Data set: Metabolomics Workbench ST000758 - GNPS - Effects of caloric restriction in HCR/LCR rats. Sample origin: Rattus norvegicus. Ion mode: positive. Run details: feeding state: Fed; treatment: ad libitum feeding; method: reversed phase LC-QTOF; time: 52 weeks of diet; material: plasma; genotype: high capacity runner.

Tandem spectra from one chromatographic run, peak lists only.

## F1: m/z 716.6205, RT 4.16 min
"m/z","intensity"
"119.0857","26"
"149.0226","24"
"167.0349","7"
"184.0737","6"
"285.1740","8"
"326.3462","49"
"369.3514","27"
"383.3276","8"
"391.2827","58"
"417.2218","7"
"431.2307","20"
"563.2844","23"
"565.2993","35"
"681.5025","13"
"699.3761","100"
"699.4546","8"
"699.4878","8"
"716.6208","14"

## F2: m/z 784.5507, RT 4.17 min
"m/z","intensity"
"184.0725","24"
"393.2951","4"
"394.3025","3"
"766.5370","100"
"784.5505","81"

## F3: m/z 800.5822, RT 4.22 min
"m/z","intensity"
"184.0731","22"
"391.2845","6"
"392.2884","9"
"393.2921","5"
"764.5591","3"
"782.5676","100"
"800.5765","78"

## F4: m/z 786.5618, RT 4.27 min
"m/z","intensity"
"59.0618","6"
"184.0729","30"
"367.3389","4"
"369.3470","5"
"379.2096","8"
"383.3298","4"
"396.2423","3"
"768.5517","100"

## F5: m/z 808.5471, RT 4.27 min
"m/z","intensity"
"184.0730","30"
"383.3367","6"
"391.2826","7"
"749.4825","5"
"773.5194","5"
"773.5659","4"
"790.5605","100"
"805.9556","3"

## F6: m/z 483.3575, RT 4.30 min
"m/z","intensity"
"59.0620","12"
"59.0702","4"
"151.1505","5"
"182.0907","5"
"214.9950","11"
"245.1506","7"
"256.9979","6"
"284.1734","13"
"285.1755","6"
"295.1766","3"
"341.2488","7"
"369.2436","29"
"425.3018","27"
"425.3412","9"
"425.4203","6"
"427.2401","4"
"453.2810","6"
"483.3536","100"

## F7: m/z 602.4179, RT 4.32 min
"m/z","intensity"
"104.1040","1"
"203.1828","1"
"317.1777","1"
"318.1832","2"
"335.1883","4"
"367.3297","3"
"369.3483","11"
"370.3546","1"
"383.3332","4"
"397.3617","5"
"478.3275","11"
"479.3595","10"
"543.3015","2"
"543.3420","30"
"602.4109","100"

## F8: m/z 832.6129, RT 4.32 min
"m/z","intensity"
"184.0728","24"
"391.2838","12"
"425.3022","12"
"756.5511","100"
"774.5655","52"
"814.5271","3"
"814.5620","11"
"815.5335","12"

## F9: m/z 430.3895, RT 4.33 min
"m/z","intensity"
"88.1127","1"
"98.0968","1"
"114.0900","1"
"116.1044","1"
"156.1364","4"
"174.1475","11"
"174.1622","2"
"184.0720","1"
"192.1640","1"
"297.2789","16"
"311.2978","1"
"357.2376","1"
"365.1773","1"
"412.3758","1"
"413.2076","1"
"413.3021","1"
"413.3582","2"
"430.3884","100"

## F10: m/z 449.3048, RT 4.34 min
"m/z","intensity"
"59.0628","100"
"229.0356","4"
"328.9985","3"
"350.3462","3"
"375.2273","6"
"449.2992","19"

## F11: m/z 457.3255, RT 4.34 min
"m/z","intensity"
"59.0628","4"
"59.0709","6"
"155.0304","29"
"173.0400","22"
"184.0864","7"
"256.9844","8"
"285.1671","8"
"285.1751","12"
"397.2738","14"
"397.2956","100"
"415.2990","39"
"440.2629","30"

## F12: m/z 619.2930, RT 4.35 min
"m/z","intensity"
"161.1347","2"
"317.1641","2"
"369.3724","2"
"370.3551","20"
"383.3341","2"
"391.2917","5"
"392.2837","2"
"398.3834","5"
"589.2880","27"
"602.4587","5"
"619.2953","100"

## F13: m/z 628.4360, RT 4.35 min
"m/z","intensity"
"133.0640","6"
"177.0905","52"
"267.0043","7"
"355.0721","12"
"355.2137","35"
"365.3108","6"
"367.3432","11"
"369.3517","36"
"371.0982","18"
"383.3312","13"
"415.2409","22"
"439.3422","21"
"467.3776","27"
"569.3486","27"
"610.4457","9"
"611.4379","37"
"611.4814","10"
"628.4301","100"

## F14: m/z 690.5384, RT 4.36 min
"m/z","intensity"
"255.2205","9"
"281.1880","12"
"283.2043","10"
"318.1758","5"
"337.2723","30"
"339.2851","12"
"367.3385","14"
"369.3538","28"
"381.2411","6"
"429.3806","17"
"487.3356","18"
"637.4779","100"
"655.4515","15"
"655.5071","32"
"673.4540","31"

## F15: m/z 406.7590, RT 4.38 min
"m/z","intensity"
"86.1035","4"
"163.0122","7"
"165.0908","6"
"166.0975","6"
"283.2663","7"
"295.1935","14"
"295.2003","9"
"317.1768","100"
"335.1904","35"
"389.3429","12"
"397.7540","17"
"397.7686","3"
"398.2493","3"
"406.7635","21"

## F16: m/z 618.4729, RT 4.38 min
"m/z","intensity"
"149.0232","5"
"199.0926","4"
"215.1771","5"
"228.2726","7"
"367.3193","5"
"369.3542","100"
"370.3486","5"
"371.3553","6"
"383.3323","6"
"383.3477","5"
"385.3390","5"
"391.2720","5"
"397.3931","8"
"583.4493","5"
"601.4387","12"
"601.4656","7"
"601.5015","5"
"618.4678","55"

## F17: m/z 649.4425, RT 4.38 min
"m/z","intensity"
"146.0677","1"
"280.1312","4"
"281.1029","2"
"370.3496","5"
"383.3332","10"
"429.3767","5"
"649.4471","100"

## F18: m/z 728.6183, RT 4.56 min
"m/z","intensity"
"113.1325","4"
"149.0228","32"
"167.0332","12"
"261.1473","5"
"279.1582","12"
"391.2841","100"

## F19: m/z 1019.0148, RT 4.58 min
"m/z","intensity"
"343.3477","4"
"344.3498","97"
"680.6857","4"
"681.6821","100"
"1019.0170","19"

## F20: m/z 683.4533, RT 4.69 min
"m/z","intensity"
"336.1790","4"
"383.3332","5"
"455.1318","5"
"494.3804","7"
"509.1759","4"
"510.1826","9"
"510.1992","4"
"511.1942","20"
"566.2535","14"
"567.2534","24"
"621.3163","8"
"622.3124","29"
"623.3141","100"
"630.4304","3"
"641.3671","5"
"643.2955","4"
"662.7825","3"
"666.4963","4"

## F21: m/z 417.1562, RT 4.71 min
"m/z","intensity"
"57.0720","4"
"147.1167","12"
"159.0859","3"
"184.0734","12"
"193.0425","3"
"213.1645","4"
"215.1421","3"
"223.0531","3"
"229.0075","4"
"249.0634","2"
"279.1138","9"
"295.1601","2"
"305.0351","7"
"335.1750","9"
"361.1021","11"
"361.1808","2"
"400.3379","7"
"417.1615","100"

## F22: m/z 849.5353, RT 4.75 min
"m/z","intensity"
"184.0736","16"
"219.1744","15"
"410.1683","3"
"466.2319","5"
"534.1858","7"
"590.2462","6"
"646.3145","7"
"814.4966","3"
"831.5708","100"

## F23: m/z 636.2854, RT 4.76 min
"m/z","intensity"
"184.0742","5"
"370.3444","14"
"385.3599","7"
"565.2507","65"
"619.3105","18"
"619.4686","36"
"621.2993","100"
"621.3353","18"

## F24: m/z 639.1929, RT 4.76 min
"m/z","intensity"
"223.0529","6"
"224.0558","4"
"271.2070","6"
"272.2103","7"
"279.1159","8"
"280.1190","6"
"335.1784","9"
"336.1821","11"
"453.1240","9"
"454.1277","12"
"509.1853","22"
"510.1891","30"
"565.2482","12"
"566.2505","38"
"621.3109","13"
"622.3124","100"
"623.9478","6"
"624.1413","4"

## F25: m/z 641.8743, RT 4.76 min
"m/z","intensity"
"455.1247","4"
"456.1348","4"
"511.1912","11"
"512.1966","15"
"567.2513","3"
"568.2581","12"
"623.3139","3"
"624.3200","100"
"625.3212","11"

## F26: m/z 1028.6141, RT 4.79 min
"m/z","intensity"
"509.1855","4"
"565.2482","8"
"621.3107","100"
"638.3367","35"
"1028.6125","12"

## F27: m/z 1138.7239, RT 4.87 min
"m/z","intensity"
"565.2510","5"
"621.3112","100"
"638.3362","56"
"1138.7253","20"

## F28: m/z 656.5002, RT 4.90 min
"m/z","intensity"
"119.0860","5"
"155.1067","2"
"309.0475","2"
"367.3362","7"
"369.3526","54"
"370.3701","2"
"383.2448","23"
"383.3364","2"
"385.3403","2"
"467.3739","31"
"583.2373","4"
"591.3665","3"
"603.4578","3"
"621.4355","3"
"639.3165","8"
"639.4353","18"
"639.4762","2"
"656.5052","100"

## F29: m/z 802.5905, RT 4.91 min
"m/z","intensity"
"184.0739","21"
"369.3521","10"
"784.5832","100"
"802.5905","88"

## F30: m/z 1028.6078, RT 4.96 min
"m/z","intensity"
"149.0230","4"
"391.2842","33"
"565.2470","8"
"621.3105","100"
"638.3361","34"
"1028.6185","35"

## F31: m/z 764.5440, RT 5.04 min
"m/z","intensity"
"184.0744","3"
"293.2100","2"
"313.2804","2"
"364.2575","2"
"367.3358","3"
"369.3535","3"
"382.2174","2"
"383.3303","17"
"384.3358","3"
"391.2759","2"
"413.2692","2"
"579.5396","5"
"603.4604","4"
"615.4838","3"
"729.5208","7"
"746.5207","15"
"747.5262","10"
"764.5479","100"

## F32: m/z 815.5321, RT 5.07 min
"m/z","intensity"
"184.0734","39"
"185.0782","10"
"219.1745","81"
"362.1715","4"
"413.2707","23"
"580.3300","5"
"630.2923","4"
"649.4335","4"
"658.4003","10"
"686.3837","12"
"756.5470","4"
"770.5162","6"
"779.5597","5"
"780.5413","13"
"797.5795","100"
"797.6232","5"
"798.4995","32"
"798.5729","9"

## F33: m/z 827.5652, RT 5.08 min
"m/z","intensity"
"184.0736","16"
"809.5861","100"

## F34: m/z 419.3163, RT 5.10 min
"m/z","intensity"
"57.0733","4"
"71.0870","9"
"85.1033","10"
"127.1482","7"
"135.0773","5"
"149.0229","100"
"153.0531","4"
"153.0666","6"
"167.0329","16"
"275.1579","6"
"275.1727","5"
"293.1710","23"
"419.3225","69"

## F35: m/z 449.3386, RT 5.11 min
"m/z","intensity"
"59.0632","63"
"293.2104","6"
"393.0875","3"
"419.7635","2"
"431.3583","3"
"431.3935","3"
"449.3391","100"

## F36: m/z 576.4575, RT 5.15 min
"m/z","intensity"
"325.2813","3"
"365.3178","16"
"367.3362","10"
"383.3303","100"
"496.4202","4"
"499.3794","6"
"516.4351","4"
"535.3716","10"
"541.4216","7"

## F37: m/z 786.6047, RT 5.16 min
"m/z","intensity"
"184.0720","44"
"185.0755","6"
"347.1856","5"
"365.1942","11"
"367.3360","51"
"369.3505","100"
"370.3547","10"
"383.2058","18"
"383.3329","13"
"491.4079","6"
"589.4885","11"
"616.4446","4"
"691.5044","5"
"691.5176","4"
"751.5375","24"
"751.5873","6"
"768.5768","91"
"769.5655","7"

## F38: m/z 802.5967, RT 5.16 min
"m/z","intensity"
"184.0735","19"
"784.5830","100"
"802.5916","43"

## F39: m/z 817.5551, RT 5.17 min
"m/z","intensity"
"163.1100","2"
"184.0727","3"
"219.1733","9"
"364.1819","2"
"470.2264","3"
"526.2864","3"
"576.2710","8"
"582.3420","1"
"614.3326","1"
"632.3312","12"
"688.3933","30"
"744.4587","14"
"757.5566","3"
"761.4911","2"
"799.5851","4"
"800.5107","5"
"800.5581","1"
"817.5593","100"

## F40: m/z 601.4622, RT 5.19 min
"m/z","intensity"
"57.0797","3"
"85.1148","3"
"123.1163","5"
"137.1307","5"
"155.0669","5"
"161.1340","3"
"367.3317","9"
"368.3423","8"
"368.3562","10"
"369.3524","54"
"370.3575","9"
"583.4460","36"
"584.4795","18"
"601.4708","100"

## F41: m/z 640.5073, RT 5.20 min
"m/z","intensity"
"147.1161","4"
"287.2795","4"
"293.2109","17"
"313.2742","12"
"367.2469","14"
"369.3516","100"
"511.1857","3"
"566.2531","4"
"605.4764","69"
"623.3112","17"
"623.4944","8"

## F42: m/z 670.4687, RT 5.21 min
"m/z","intensity"
"249.1077","16"
"267.1238","8"
"367.3437","7"
"369.3521","100"
"385.2911","24"
"501.3518","34"
"519.3575","15"
"610.4270","9"
"617.4771","12"
"635.4653","11"
"635.5167","25"
"652.4834","12"
"653.3718","19"
"653.4281","53"
"653.4549","13"
"653.4788","26"
"653.5329","10"
"670.4650","93"

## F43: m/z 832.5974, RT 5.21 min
"m/z","intensity"
"184.0738","4"
"391.2892","1"
"425.3049","1"
"429.3705","1"
"442.3244","1"
"631.5249","1"
"649.5388","11"
"678.4762","1"
"772.5428","1"
"773.5225","12"
"779.5669","1"
"796.5418","1"
"797.5873","1"
"800.5883","1"
"814.5780","1"
"814.6037","2"
"815.5720","1"
"832.5963","100"

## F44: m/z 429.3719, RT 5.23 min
"m/z","intensity"
"86.0949","2"
"141.1613","3"
"163.1118","2"
"165.0825","5"
"165.0919","10"
"184.0769","8"
"369.2148","5"
"383.3347","7"
"429.3768","100"

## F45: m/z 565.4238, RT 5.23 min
"m/z","intensity"
"383.3287","100"
"565.4242","13"

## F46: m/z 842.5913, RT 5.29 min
"m/z","intensity"
"184.0733","12"
"524.3676","1"
"662.4393","3"
"806.5593","1"
"824.5774","11"
"839.8843","1"
"842.5895","100"

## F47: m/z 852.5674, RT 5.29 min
"m/z","intensity"
"184.0734","20"
"575.5029","8"
"834.5975","100"

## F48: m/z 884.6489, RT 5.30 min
"m/z","intensity"
"184.0721","14"
"808.5837","100"
"826.5963","70"
"884.6392","66"

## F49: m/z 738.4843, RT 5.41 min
"m/z","intensity"
"88.1130","10"
"184.0715","3"
"275.2036","6"
"293.2145","41"
"348.3259","3"
"367.2395","4"
"373.3872","3"
"385.3485","8"
"411.3132","16"
"425.2944","3"
"465.2841","42"
"589.4874","5"
"605.4774","57"
"685.5159","3"
"685.5721","4"
"721.4167","11"
"721.5258","16"
"738.4887","100"

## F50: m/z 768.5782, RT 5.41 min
"m/z","intensity"
"277.2159","2"
"347.1852","5"
"365.1950","6"
"367.3365","14"
"369.3516","53"
"383.2089","2"
"383.3316","35"
"439.3417","5"
"477.3189","8"
"507.4055","2"
"589.4832","7"
"609.4343","3"
"633.4510","2"
"715.5489","2"
"733.5475","23"
"750.5456","3"
"751.5514","12"
"768.5773","100"

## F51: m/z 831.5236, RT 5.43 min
"m/z","intensity"
"163.1116","6"
"184.0736","14"
"185.0746","4"
"186.0763","4"
"219.1737","17"
"350.1733","7"
"370.3661","3"
"540.2624","6"
"568.3283","7"
"686.4743","6"
"771.5392","3"
"786.5068","100"
"796.5768","6"
"799.5594","4"
"813.6115","67"
"814.5489","10"

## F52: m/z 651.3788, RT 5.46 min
"m/z","intensity"
"159.0823","5"
"215.1463","6"
"243.2142","5"
"253.1325","10"
"283.0743","3"
"335.2592","6"
"337.2685","3"
"337.2826","5"
"338.2818","7"
"369.3562","11"
"370.3574","4"
"539.2609","4"
"554.4404","4"
"595.3062","6"
"595.3284","9"
"598.4808","5"
"598.5067","9"
"616.5016","100"

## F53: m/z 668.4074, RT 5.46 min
"m/z","intensity"
"159.0808","10"
"215.1419","5"
"231.0770","4"
"253.1190","8"
"309.1831","6"
"369.3471","13"
"483.1942","3"
"493.3885","6"
"533.4172","4"
"539.2484","6"
"595.3136","32"
"615.5123","12"
"633.4465","4"
"633.4988","18"
"651.3786","100"
"651.4492","4"
"651.4767","4"
"668.4171","16"

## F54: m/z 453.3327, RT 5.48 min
"m/z","intensity"
"88.1140","1"
"187.0345","20"
"435.3878","3"
"453.3330","100"

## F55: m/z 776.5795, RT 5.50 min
"m/z","intensity"
"184.0726","71"
"223.0638","17"
"266.9986","12"
"281.0513","41"
"297.0792","18"
"299.0667","11"
"341.0181","41"
"355.0706","100"
"369.3504","10"
"371.1014","98"
"429.0883","59"
"445.1227","45"
"503.1080","37"
"519.1392","15"
"593.4589","10"
"717.4575","11"
"741.1918","35"
"758.5421","11"

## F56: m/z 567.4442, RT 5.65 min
"m/z","intensity"
"123.0602","5"
"199.1017","5"
"369.3517","9"
"369.3601","2"
"370.3528","6"
"383.3340","54"
"439.2035","7"
"507.2129","2"
"551.3178","10"
"567.4435","100"

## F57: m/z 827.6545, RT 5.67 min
"m/z","intensity"
"184.0742","20"
"185.0774","3"
"809.5886","100"

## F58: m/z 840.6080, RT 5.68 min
"m/z","intensity"
"184.0734","27"
"782.5670","7"
"822.5999","100"

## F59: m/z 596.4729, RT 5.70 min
"m/z","intensity"
"161.1333","2"
"185.0918","2"
"228.1238","2"
"243.1991","2"
"327.0712","3"
"369.3541","16"
"370.3570","5"
"383.3337","2"
"411.3607","2"
"439.1862","3"
"439.2064","2"
"491.4087","2"
"534.4243","2"
"551.3325","4"
"578.4503","15"
"579.4380","4"
"594.5378","2"
"596.4668","100"

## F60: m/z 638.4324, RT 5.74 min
"m/z","intensity"
"88.1124","11"
"223.0560","4"
"271.2038","7"
"335.1723","3"
"335.1840","5"
"369.3496","7"
"453.1192","9"
"509.1849","25"
"509.2140","3"
"565.2516","19"
"585.4846","5"
"603.5113","8"
"621.3122","100"
"638.4365","63"

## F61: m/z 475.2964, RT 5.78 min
"m/z","intensity"
"251.0474","66"
"295.1913","3"
"307.1101","48"
"363.1723","93"
"414.9460","13"
"419.2309","73"
"475.2940","100"

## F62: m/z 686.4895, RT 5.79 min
"m/z","intensity"
"119.0847","4"
"135.1175","4"
"161.1330","4"
"259.2371","3"
"283.1191","3"
"355.0804","3"
"367.3488","3"
"369.3523","100"
"371.1003","4"
"371.3616","3"
"582.4531","36"
"626.4707","27"
"651.4594","4"
"668.5038","6"
"668.5366","21"
"669.4446","3"
"669.4640","9"
"669.4901","4"

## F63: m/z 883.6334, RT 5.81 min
"m/z","intensity"
"184.0743","6"
"666.4828","7"
"720.4256","8"
"725.5591","15"
"764.4608","12"
"780.5583","8"
"781.5613","6"
"782.5589","5"
"788.6241","3"
"809.5684","6"
"823.5157","41"
"823.5555","13"
"825.5843","15"
"825.6248","4"
"848.6254","6"
"865.6008","5"
"865.6456","9"
"883.6409","100"

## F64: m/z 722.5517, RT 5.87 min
"m/z","intensity"
"184.0724","2"
"264.2722","1"
"280.2599","1"
"280.2840","1"
"462.8028","2"
"502.4966","7"
"520.5044","4"
"589.4834","1"
"631.0098","2"
"656.4245","1"
"682.4460","2"
"693.0154","8"
"693.5128","1"
"705.5275","1"
"720.2539","1"
"722.5477","100"

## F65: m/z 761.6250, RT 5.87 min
"m/z","intensity"
"184.0734","30"
"703.5753","100"
"761.6221","13"

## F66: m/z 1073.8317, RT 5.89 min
"m/z","intensity"
"502.5065","1"
"520.5107","1"
"629.5410","1"
"683.5160","1"
"703.5654","1"
"704.5682","1"
"722.5493","7"
"723.0450","1"
"725.5567","1"
"814.0679","1"
"865.5156","3"
"1056.7233","1"
"1070.4165","1"
"1073.8358","100"

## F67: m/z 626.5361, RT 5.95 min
"m/z","intensity"
"243.2092","5"
"261.2213","13"
"313.2733","32"
"317.2504","5"
"335.2606","16"
"367.3334","7"
"369.3530","18"
"573.4862","100"
"591.4946","98"
"626.5296","12"

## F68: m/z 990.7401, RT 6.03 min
"m/z","intensity"
"293.2123","8"
"313.2731","5"
"369.3538","7"
"573.4882","13"
"589.4812","19"
"605.4776","19"
"607.4936","5"
"663.4323","6"
"681.4336","6"
"699.4580","6"
"837.6048","6"
"901.6612","11"
"905.6840","6"
"919.6733","79"
"937.6822","100"
"955.6873","43"
"972.7009","24"
"973.7006","10"

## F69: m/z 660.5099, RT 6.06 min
"m/z","intensity"
"147.1161","4"
"181.0892","6"
"184.0730","4"
"243.2114","4"
"367.3360","31"
"369.3517","100"
"371.3573","4"
"385.3452","19"
"397.3701","5"
"565.4281","11"
"582.4495","8"
"583.4375","9"
"600.4595","10"
"607.4630","7"
"619.4315","7"
"625.4782","20"
"642.4863","4"
"643.5146","6"

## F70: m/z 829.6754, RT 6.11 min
"m/z","intensity"
"184.0735","10"
"624.5092","10"
"645.4891","10"
"646.4897","87"
"769.4773","10"
"770.4800","100"
"771.5782","3"
"829.6774","13"

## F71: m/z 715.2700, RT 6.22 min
"m/z","intensity"
"149.0908","11"
"184.0733","85"
"367.3379","77"
"368.3402","18"
"369.3519","100"
"370.3542","70"
"383.3239","39"
"383.3466","80"
"385.3456","4"
"567.4025","11"
"698.4750","12"

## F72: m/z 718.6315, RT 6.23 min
"m/z","intensity"
"125.0001","4"
"184.0736","100"
"185.0766","29"
"700.5800","7"
"716.2865","4"

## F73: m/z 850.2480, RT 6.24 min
"m/z","intensity"
"184.0734","7"
"223.0636","4"
"266.9957","2"
"281.0530","8"
"297.0849","4"
"299.0617","2"
"341.0181","11"
"355.0694","44"
"371.1001","33"
"415.0407","3"
"429.0859","14"
"445.1220","16"
"503.1062","5"
"519.1449","4"
"577.1437","3"
"782.5664","13"
"815.2075","17"
"850.2475","100"

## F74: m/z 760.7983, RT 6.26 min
"m/z","intensity"
"125.0004","7"
"184.0739","100"
"185.0766","57"
"186.0783","31"
"758.1378","15"
